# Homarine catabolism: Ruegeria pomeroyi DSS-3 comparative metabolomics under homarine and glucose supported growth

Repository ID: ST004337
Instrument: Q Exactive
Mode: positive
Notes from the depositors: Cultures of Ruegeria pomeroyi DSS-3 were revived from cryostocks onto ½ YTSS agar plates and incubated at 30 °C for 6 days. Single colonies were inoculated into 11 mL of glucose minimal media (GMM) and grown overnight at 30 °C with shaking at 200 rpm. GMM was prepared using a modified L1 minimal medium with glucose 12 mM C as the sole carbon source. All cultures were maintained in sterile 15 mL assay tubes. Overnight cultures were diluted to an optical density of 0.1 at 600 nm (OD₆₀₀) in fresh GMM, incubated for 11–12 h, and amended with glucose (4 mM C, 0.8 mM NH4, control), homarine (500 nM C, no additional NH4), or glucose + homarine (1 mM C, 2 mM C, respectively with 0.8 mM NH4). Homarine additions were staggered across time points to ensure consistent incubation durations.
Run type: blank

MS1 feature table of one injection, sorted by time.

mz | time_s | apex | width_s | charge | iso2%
121.0889 | 168 | 1.6e4 | 30 | - | -
100.0761 | 169 | 1.5e5 | 46 | - | -
133.0635 | 170 | 2.6e4 | 25 | - | -
405.1996 | 170 | 2.0e4 | 47 | - | -
138.9689 | 171 | 1.6e4 | 15 | - | -
225.1963 | 173 | 1.4e4 | 49 | - | -
172.1525 | 174 | 1.7e4 | 100 | - | -
155.1067 | 174 | 1.5e4 | 66 | - | -
275.1172 | 174 | 1.5e4 | 5 | - | -
101.0350 | 176 | 2.4e4 | 51 | - | -
65.0267 | 176 | 2.2e4 | 203 | - | -
168.0962 | 176 | 2.1e4 | 27 | - | -
214.1802 | 176 | 1.4e4 | 71 | - | -
139.0502 | 177 | 3.5e4 | 26 | - | -
136.0216 | 178 | 3.0e4 | 160 | - | -
319.0548 | 178 | 1.7e4 | 4 | - | -
383.2174 | 178 | 1.6e4 | 35 | - | -
69.0454 | 180 | 1.6e5 | 13 | - | -
162.1108 | 180 | 1.8e4 | 73 | - | -
302.1473 | 180 | 1.6e4 | 53 | - | -
97.0765 | 181 | 1.7e5 | 4 | - | -
137.0822 | 181 | 1.6e5 | 8 | - | -
110.0716 | 181 | 1.5e5 | 4 | - | -
124.0870 | 181 | 1.2e5 | 4 | - | -
125.0823 | 181 | 1.2e5 | 4 | - | -
84.0562 | 181 | 1.0e5 | 4 | - | -
154.0974 | 181 | 7.9e4 | 5 | - | -
117.0661 | 181 | 7.9e4 | 4 | - | -
136.0869 | 181 | 7.1e4 | 4 | - | -
167.0928 | 181 | 7.0e4 | 4 | - | -
128.0819 | 181 | 6.8e4 | 5 | - | -
156.0768 | 181 | 6.6e4 | 7 | - | -
145.0971 | 181 | 6.4e4 | 4 | - | -
115.0869 | 181 | 4.9e4 | 5 | - | -
144.0767 | 181 | 4.6e4 | 6 | - | -
131.0816 | 181 | 4.4e4 | 6 | - | -
108.0559 | 181 | 3.8e4 | 5 | - | -
143.0815 | 181 | 3.3e4 | 6 | - | -
142.0974 | 181 | 3.2e4 | 9 | - | -
142.0611 | 181 | 2.8e4 | 8 | - | -
204.1233 | 181 | 2.0e4 | 33 | - | -
103.0506 | 181 | 1.7e4 | 11 | - | -
216.1231 | 181 | 1.6e4 | 13 | - | -
383.3995 | 182 | 3.0e4 | 121 | - | -
60.0674 | 182 | 1.5e4 | 55 | - | -
227.2004 | 183 | 1.6e4 | 52 | - | -
365.3163 | 183 | 1.4e4 | 43 | - | -
183.1016 | 183 | 1.4e4 | 19 | - | -
236.0729 | 184 | 4.3e4 | 31 | - | -
153.0573 | 184 | 3.8e4 | 12 | - | -
133.0635 | 184 | 2.3e4 | 17 | - | -
202.2166 | 184 | 1.6e4 | 46 | - | -
131.0754 | 185 | 8.7e4 | 15 | - | -
216.0662 | 185 | 7.5e4 | 18 | - | -
335.1577 | 185 | 1.9e4 | 24 | - | -
397.2696 | 186 | 2.4e4 | 30 | - | -
80.9485 | 187 | 2.0e4 | 32 | - | -
191.0132 | 188 | 2.4e4 | 20 | - | -
275.1036 | 188 | 2.1e4 | 26 | - | -
305.1070 | 188 | 1.8e4 | 15 | - | -
349.0044 | 189 | 1.8e4 | 17 | - | -
237.1961 | 189 | 1.6e4 | 36 | - | -
198.1126 | 189 | 1.5e4 | 18 | - | -
175.0392 | 190 | 1.2e5 | 20 | - | -
61.0404 | 191 | 1.5e5 | 11 | - | -
181.1699 | 191 | 1.6e4 | 22 | - | -
144.0655 | 192 | 4.6e4 | 100 | - | -
188.0319 | 192 | 1.9e4 | 55 | - | -
244.1179 | 192 | 1.6e4 | 20 | - | -
257.0631 | 193 | 1.8e4 | 23 | - | -
139.0502 | 194 | 3.0e4 | 10 | - | -
275.1171 | 194 | 2.2e4 | 24 | - | -
193.0084 | 194 | 1.6e4 | 32 | - | -
88.0763 | 196 | 1.6e5 | 12 | - | -
340.3481 | 196 | 1.5e4 | 4 | - | -
222.1488 | 197 | 1.8e4 | 52 | - | -
174.1853 | 197 | 1.5e4 | 30 | - | -
189.0733 | 199 | 1.7e4 | 36 | - | -
317.1917 | 199 | 1.6e4 | 57 | - | -
121.0399 | 200 | 2.6e4 | 19 | - | -
133.0635 | 201 | 2.3e4 | 9 | - | -
139.0502 | 204 | 3.6e4 | 19 | - | -
300.1692 | 204 | 2.3e4 | 22 | - | -
134.0966 | 205 | 2.4e4 | 126 | - | -
85.0766 | 206 | 1.6e5 | 4 | - | -
211.1694 | 206 | 2.8e4 | 28 | - | -
227.2006 | 206 | 1.5e4 | 20 | - | -
186.2217 | 207 | 2.5e4 | 59 | - | -
107.0859 | 207 | 1.6e4 | 23 | - | -
295.2100 | 207 | 1.5e4 | 15 | - | -
131.1625 | 207 | 1.4e4 | 18 | - | -
277.8903 | 208 | 3.3e4 | 9 | - | -
170.0779 | 209 | 5.0e4 | 16 | - | -
469.9381 | 210 | 2.1e4 | 74 | - | -
681.4834 | 210 | 1.7e4 | 22 | - | -
152.0675 | 211 | 4.2e4 | 20 | - | -
172.0875 | 212 | 1.4e5 | 17 | - | -
154.0771 | 212 | 8.2e4 | 18 | - | -
125.0792 | 212 | 3.2e4 | 16 | - | -
168.0655 | 212 | 2.2e4 | 17 | - | -
